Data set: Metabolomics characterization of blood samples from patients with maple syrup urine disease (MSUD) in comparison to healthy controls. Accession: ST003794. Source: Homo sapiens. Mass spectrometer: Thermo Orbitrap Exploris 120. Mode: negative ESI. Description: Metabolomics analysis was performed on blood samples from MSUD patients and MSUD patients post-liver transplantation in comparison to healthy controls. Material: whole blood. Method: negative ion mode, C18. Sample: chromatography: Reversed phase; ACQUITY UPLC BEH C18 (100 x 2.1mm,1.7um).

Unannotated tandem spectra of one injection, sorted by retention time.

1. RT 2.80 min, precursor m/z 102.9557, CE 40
mz[71.442]=1000

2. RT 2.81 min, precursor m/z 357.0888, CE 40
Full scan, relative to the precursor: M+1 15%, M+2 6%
mz[78.958]=1000
mz[96.969]=377
mz[357.089]=702

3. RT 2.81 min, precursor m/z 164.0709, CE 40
mz[72.008]=242
mz[96.970]=177
mz[116.927]=241
mz[119.905]=216
mz[125.872]=153
mz[127.869]=350
mz[136.932]=988
mz[137.943]=150
mz[147.044]=1000
mz[164.073]=630

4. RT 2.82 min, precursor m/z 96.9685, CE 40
mz[78.958]=1000
mz[79.956]=95

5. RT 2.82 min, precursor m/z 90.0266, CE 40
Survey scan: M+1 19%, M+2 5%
mz[90.026]=1000

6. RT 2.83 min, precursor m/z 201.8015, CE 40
mz[123.877]=98
mz[129.004]=274
mz[156.999]=380
mz[164.835]=1000
mz[164.867]=60
mz[166.832]=407
mz[201.801]=684

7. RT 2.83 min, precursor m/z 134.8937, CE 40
mz[92.024]=861
mz[99.925]=61
mz[134.894]=1000

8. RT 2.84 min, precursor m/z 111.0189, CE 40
mz[96.202]=131
mz[111.019]=1000

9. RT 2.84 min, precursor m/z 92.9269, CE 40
mz[55.273]=177
mz[56.206]=176
mz[92.927]=1000

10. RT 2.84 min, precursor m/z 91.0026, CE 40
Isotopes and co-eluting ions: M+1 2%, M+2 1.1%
mz[80.069]=1000

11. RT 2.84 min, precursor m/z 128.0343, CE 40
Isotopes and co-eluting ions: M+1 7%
mz[57.583]=119
mz[128.035]=1000

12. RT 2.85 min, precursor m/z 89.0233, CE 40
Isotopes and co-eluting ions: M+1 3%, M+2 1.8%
mz[71.013]=27
mz[87.008]=21
mz[89.023]=1000

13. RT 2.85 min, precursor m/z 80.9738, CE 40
mz[50.176]=872
mz[56.197]=1000
mz[57.402]=839

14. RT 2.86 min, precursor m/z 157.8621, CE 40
mz[70.998]=103
mz[86.993]=188
mz[102.988]=291
mz[114.987]=175
mz[125.872]=88
mz[130.983]=1000
mz[131.984]=54
mz[157.862]=114

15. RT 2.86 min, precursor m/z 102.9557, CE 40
mz[55.051]=620
mz[57.033]=1000

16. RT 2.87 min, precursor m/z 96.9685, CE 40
mz[78.958]=1000
mz[79.957]=93

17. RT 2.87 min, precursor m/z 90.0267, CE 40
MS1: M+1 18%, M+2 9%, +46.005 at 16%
mz[90.027]=1000

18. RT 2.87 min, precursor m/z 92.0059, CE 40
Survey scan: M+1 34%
mz[78.678]=1000
mz[90.267]=997

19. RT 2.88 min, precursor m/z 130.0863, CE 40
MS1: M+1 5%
mz[56.657]=52
mz[86.374]=54
mz[102.987]=203
mz[121.728]=50
mz[130.087]=1000

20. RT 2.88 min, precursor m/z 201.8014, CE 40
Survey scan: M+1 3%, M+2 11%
mz[123.877]=101
mz[129.004]=185
mz[156.998]=305
mz[164.835]=1000
mz[166.832]=441
mz[186.962]=40
mz[201.801]=759

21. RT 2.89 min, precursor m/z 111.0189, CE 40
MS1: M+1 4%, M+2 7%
mz[72.901]=157
mz[102.910]=139
mz[111.019]=1000

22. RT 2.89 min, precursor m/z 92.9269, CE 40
mz[54.048]=143
mz[73.695]=148
mz[92.927]=1000

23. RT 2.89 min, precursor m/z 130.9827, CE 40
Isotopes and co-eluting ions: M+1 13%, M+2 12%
mz[102.987]=1000
mz[104.986]=366
mz[109.848]=313

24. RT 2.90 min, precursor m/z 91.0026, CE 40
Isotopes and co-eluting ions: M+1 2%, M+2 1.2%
mz[81.882]=1000

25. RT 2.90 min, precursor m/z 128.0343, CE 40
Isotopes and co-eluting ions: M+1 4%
mz[111.234]=133
mz[128.034]=1000

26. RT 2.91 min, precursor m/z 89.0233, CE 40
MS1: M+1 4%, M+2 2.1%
mz[71.013]=29
mz[87.007]=19
mz[89.023]=1000

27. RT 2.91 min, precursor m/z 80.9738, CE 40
mz[50.032]=949
mz[59.406]=1000

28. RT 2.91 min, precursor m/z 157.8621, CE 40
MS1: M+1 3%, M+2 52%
mz[70.998]=123
mz[86.993]=193
mz[102.988]=311
mz[114.988]=189
mz[125.872]=90
mz[130.983]=1000
mz[131.984]=53
mz[157.862]=136

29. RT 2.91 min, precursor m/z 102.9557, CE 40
mz[71.280]=738
mz[74.993]=1000

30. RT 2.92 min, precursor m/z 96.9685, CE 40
mz[78.958]=1000
mz[79.956]=94
